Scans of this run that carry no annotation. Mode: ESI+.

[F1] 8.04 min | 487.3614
95.0827/9
114.0426/9
132.1007/8
140.0724/8
161.0652/16
184.0808/20
190.1005/8
191.1105/12
197.0421/8
217.1907/8
229.1393/9
230.0308/8
252.1241/8
254.2814/10
283.1719/8
305.1616/11
325.1656/8
351.2554/9
370.3445/9
402.3258/11
426.1204/9
487.3607/100

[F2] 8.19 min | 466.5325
99.1195/9
102.0983/10
118.0877/8
130.0855/9
145.9507/7
151.1159/8
153.1310/9
175.1115/10
183.0139/7
184.9850/10
240.2381/7
241.0367/7
242.2883/8
301.8059/9
324.3696/8
351.9890/10
365.2657/9
367.0649/7
393.2263/9
411.2938/8
421.2504/11
466.5342/100

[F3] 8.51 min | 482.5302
118.0707/10
123.1153/11
135.0852/11
142.0580/10
149.1358/11
154.0256/10
194.2090/13
223.1636/10
226.2534/21
230.2479/11
248.2003/10
254.2835/17
258.2801/15
268.3191/10
272.2899/10
347.1322/11
424.6527/11
462.5596/11
464.5157/21
465.5255/17
480.3371/10
482.5309/100

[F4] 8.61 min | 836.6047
86.0945/9
105.0276/8
142.9478/8
163.0629/7
184.0749/100
185.0802/8
186.0738/12
376.9456/8
501.3339/8
505.2360/7
505.9512/7
510.2258/7
563.5184/8
575.5035/14
636.5339/8
654.6183/8
718.5036/10
780.5516/13
781.5628/7
782.5554/7
800.5677/9
818.5732/8

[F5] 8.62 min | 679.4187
96.0873/5
177.1271/6
184.0739/28
247.2707/5
293.2106/6
321.2400/9
329.2102/5
343.2648/6
347.2550/7
350.2720/8
351.2367/6
357.2111/6
378.3282/5
379.2528/5
379.2825/7
380.2910/6
452.3086/5
528.3076/6
535.4317/9
543.2984/6
677.4686/7
679.4174/100

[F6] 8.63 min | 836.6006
97.1033/9
103.0385/7
104.1087/7
146.8961/8
184.0747/100
185.0943/12
264.2736/7
283.2819/7
313.2747/7
361.2953/7
363.2968/8
369.2927/7
479.3174/7
535.4363/7
553.2685/7
575.4975/16
576.5057/12
648.5813/7
678.4796/7
698.4330/7
800.5914/10
836.5952/18

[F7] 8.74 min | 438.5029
84.0809/12
121.1028/11
128.0558/12
153.0940/10
159.1278/12
161.1315/9
163.1438/10
177.0872/9
179.0049/9
187.2222/11
208.1030/11
249.1181/12
250.1954/9
252.1518/11
290.7950/9
309.0840/9
326.3060/11
331.1748/10
381.2253/12
391.3323/9
395.3615/10
438.5052/100

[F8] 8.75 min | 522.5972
124.0896/9
125.0947/9
125.1303/10
132.0592/11
135.1126/10
147.0502/9
151.0789/13
161.0987/10
184.0318/9
208.0686/12
211.0931/10
214.1424/8
240.2687/8
242.2788/11
270.3201/8
271.0245/8
281.2610/9
328.2763/8
375.2947/8
383.3903/13
480.3837/11
522.5953/100

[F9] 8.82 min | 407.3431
86.0998/13
98.9849/11
121.0722/10
122.0915/11
150.0740/11
154.0672/9
170.0765/9
171.1254/12
182.0215/9
183.0192/12
184.0732/18
187.1488/9
210.0489/10
222.1841/9
223.1185/10
264.2670/24
289.2244/10
333.3307/9
349.2382/9
363.1676/9
405.2881/9
407.3419/100

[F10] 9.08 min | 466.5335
85.0992/3
101.0712/3
118.0854/2
121.1016/2
123.1215/3
134.0701/3
135.1173/3
149.0933/3
163.1158/3
184.0694/3
199.0498/4
214.2498/3
221.1924/3
242.2465/4
242.2865/5
291.2967/3
322.3852/3
352.1862/3
356.3692/3
369.3645/4
448.3886/3
466.5330/100

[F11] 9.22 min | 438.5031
107.0849/12
119.0466/5
121.0985/5
132.0341/8
157.0797/5
163.1490/7
167.1417/6
170.1206/5
179.1820/5
185.1283/5
197.1310/6
200.2018/6
223.2046/5
241.1077/6
243.2825/7
271.1882/7
297.1481/5
303.1334/6
313.1935/9
326.3021/5
402.4724/5
438.5035/100

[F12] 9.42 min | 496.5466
137.1377/12
159.1247/12
167.1036/13
173.1289/11
179.1812/11
184.0897/14
211.0562/11
218.1028/13
226.2525/11
240.2707/16
254.2909/21
268.2976/15
272.2933/19
280.1827/14
307.1623/13
338.3114/11
445.9355/12
478.4483/12
478.5321/21
479.5381/23
494.5673/64
496.5447/100

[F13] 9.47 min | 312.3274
60.9441/14
79.0565/18
81.0682/12
88.0738/15
95.0911/12
96.0738/13
106.0651/15
107.0974/15
123.0820/12
124.0832/12
161.1041/15
179.0931/14
189.0084/15
194.2034/14
230.1151/14
230.1362/22
238.1264/13
254.1101/13
257.2633/15
269.2608/12
292.1600/12
312.3257/100

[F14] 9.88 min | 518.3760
109.0999/11
111.1149/8
119.0900/9
124.0874/12
130.0611/9
149.0231/9
177.1639/8
191.1100/9
241.1756/8
249.0712/20
270.3167/10
305.1324/27
306.1409/9
361.1924/100
361.2286/13
362.1968/33
363.2061/14
417.2520/68
418.2570/12
471.3901/9
473.3318/17
474.3234/10

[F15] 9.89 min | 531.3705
91.0561/8
109.1061/9
118.0803/8
121.0679/9
137.0954/14
149.1039/9
163.0779/8
184.0426/10
195.0627/9
249.0675/10
283.2047/9
305.1299/21
306.1310/11
361.1924/100
361.2553/11
362.1974/29
366.3643/8
417.2557/37
418.2586/20
473.3214/30
474.3221/20
483.3466/8

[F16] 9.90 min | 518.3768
118.0942/6
125.0837/5
132.1049/8
138.9779/5
186.0979/4
191.1430/7
219.0809/4
231.1199/6
249.0652/6
250.0735/5
268.3022/6
289.2515/5
305.1306/24
361.1926/100
361.3176/7
362.1964/52
363.1923/5
417.2563/41
418.2603/12
473.3180/19
474.3136/10
516.5305/6

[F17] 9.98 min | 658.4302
110.0593/11
200.1092/11
228.1445/21
246.1524/16
254.0339/11
275.1476/20
290.1891/12
292.1535/31
293.1594/11
317.1471/11
323.2896/11
338.2817/12
391.2887/14
491.5235/12
498.3472/11
546.3140/17
548.3320/11
598.4034/30
599.4146/14
656.3248/16
656.4890/13
658.4346/100

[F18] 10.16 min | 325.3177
84.0793/14
95.0865/4
98.1010/5
103.0568/5
109.0980/4
111.1240/4
112.1103/4
117.0684/4
121.1040/4
123.0910/4
123.1130/4
183.0358/5
190.1306/5
250.1268/4
254.2781/4
266.2832/8
267.2874/7
284.2953/100
284.3405/4
285.1958/4
285.2994/19
286.3151/4

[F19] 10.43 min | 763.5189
101.0696/100
102.0774/13
120.9674/20
130.0839/11
133.0870/12
149.1356/12
155.1821/14
164.0130/12
166.1282/13
184.0742/54
185.0770/21
186.0806/20
323.1680/11
349.2385/13
379.2412/13
385.2730/12
619.6699/14
625.5193/77
625.6122/12
626.5202/41
627.5165/14
761.5776/14

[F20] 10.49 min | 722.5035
111.1168/5
126.0662/5
133.0825/4
184.0725/18
185.0826/7
495.2709/27
496.2751/8
551.3315/49
552.3346/19
553.3420/4
577.5171/22
578.5219/26
579.5207/8
607.3948/49
607.5177/5
608.3973/16
663.4554/58
664.4612/18
666.4879/7
685.4354/100
686.4384/14
720.5356/5

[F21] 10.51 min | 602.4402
111.0458/13
151.0766/11
163.0712/12
169.0928/12
197.0894/13
207.0651/32
208.0695/12
225.0763/100
226.0792/12
243.0872/13
276.1803/12
281.1404/17
381.1596/16
433.2690/13
489.3125/11
490.3139/14
545.3792/13
546.3882/17
586.4293/15
593.5076/12
600.4247/16
602.4381/45

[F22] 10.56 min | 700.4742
93.0695/5
118.0842/6
184.0737/100
200.1510/7
243.1707/5
251.2025/8
253.0752/9
256.1637/6
279.0848/6
320.1452/13
321.1658/6
371.1662/8
377.1877/6
395.2190/6
528.3409/8
551.4315/6
617.1428/6
641.4542/7
673.4584/6
697.5022/6
698.5474/6
700.4712/39

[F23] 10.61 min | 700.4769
46.9440/7
117.0920/8
123.0314/8
124.9971/7
149.0556/7
184.0742/100
214.9785/7
227.1244/8
238.1386/9
247.1364/8
264.2737/7
300.2922/7
321.1687/10
349.1236/8
438.3088/7
529.3351/11
559.0912/7
577.8927/7
588.3580/13
626.6074/7
640.4506/11
700.4755/57

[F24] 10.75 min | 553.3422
164.1532/14
243.9275/11
252.2621/11
254.2877/17
264.2718/21
282.3071/18
283.3180/21
298.3454/15
317.2271/14
325.1429/13
338.3347/12
388.1454/12
492.5443/21
497.2775/100
498.2867/23
521.5942/14
534.5456/15
550.6245/81
551.3549/12
551.3970/17
551.6256/72
551.6768/21

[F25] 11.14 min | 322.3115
97.0503/10
98.0694/12
106.0670/14
107.0808/12
110.0608/13
111.0642/15
121.1007/11
124.0772/16
132.0798/11
133.1030/11
149.0894/11
152.1021/12
158.1004/13
159.1344/12
161.0282/11
213.1140/11
226.0709/12
278.2456/16
279.2711/12
320.1766/11
320.2985/10
322.3125/100

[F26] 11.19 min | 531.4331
81.0701/66
97.0976/64
107.0893/64
113.0768/60
124.0919/56
125.0709/60
125.0903/57
129.0592/71
139.1213/65
149.1214/69
167.1268/57
182.1147/61
291.2641/56
407.2093/61
435.4824/60
473.2408/72
515.4846/66
528.4231/100
528.5502/83
529.3711/72
529.4440/76
531.4354/99

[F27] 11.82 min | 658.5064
97.0978/15
122.1053/13
124.0902/17
137.0957/12
149.0828/11
161.0920/13
163.0812/13
165.0545/13
207.0648/26
225.0777/100
226.0812/17
243.1060/14
265.1252/19
270.2051/13
293.1674/11
337.2053/15
338.2088/17
414.6526/12
601.4466/18
656.4814/12
656.5155/11
658.4998/66

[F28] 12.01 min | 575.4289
86.0963/15
101.0717/13
123.0822/16
124.0943/14
133.0826/15
140.0982/14
170.0950/13
248.1720/13
255.2871/14
309.3014/13
321.1168/14
336.2157/20
347.3432/15
351.1994/17
463.2993/17
500.5377/14
520.6147/17
527.4815/15
558.5699/17
573.4473/24
573.4818/24
575.4303/100

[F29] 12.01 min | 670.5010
109.1022/11
118.0815/10
132.1006/11
177.0929/11
184.0780/11
293.2824/12
305.1829/11
311.2939/29
323.3041/16
337.2444/14
351.1882/12
424.2020/11
446.2602/11
469.4682/11
534.4760/12
553.4608/10
558.3780/17
559.3878/13
649.4023/11
667.3956/22
668.4161/19
670.5020/100

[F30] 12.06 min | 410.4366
95.0863/17
101.0686/20
109.1022/15
121.0943/15
123.0799/19
123.1152/16
126.1265/16
133.1032/16
149.0289/19
152.1146/16
177.1563/15
179.1409/15
191.1818/16
201.2047/15
212.2359/15
225.1814/15
228.2288/15
242.2501/16
255.1156/16
278.2228/15
334.2357/18
410.4364/100

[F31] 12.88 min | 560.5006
98.9809/14
124.0851/11
134.0863/13
136.0917/13
139.1513/14
167.1056/11
191.0220/11
193.0964/11
216.1367/11
264.2764/10
353.2803/14
363.2584/12
396.6629/12
400.0670/11
416.3238/12
429.3918/11
465.3242/11
519.4801/13
542.5333/12
557.6058/11
558.2471/12
560.4998/100

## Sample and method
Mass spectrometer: maXis
Run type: medium control
Data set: Bicarbonate and Pseudomonas 3D
Tags: 3D Microbial culture
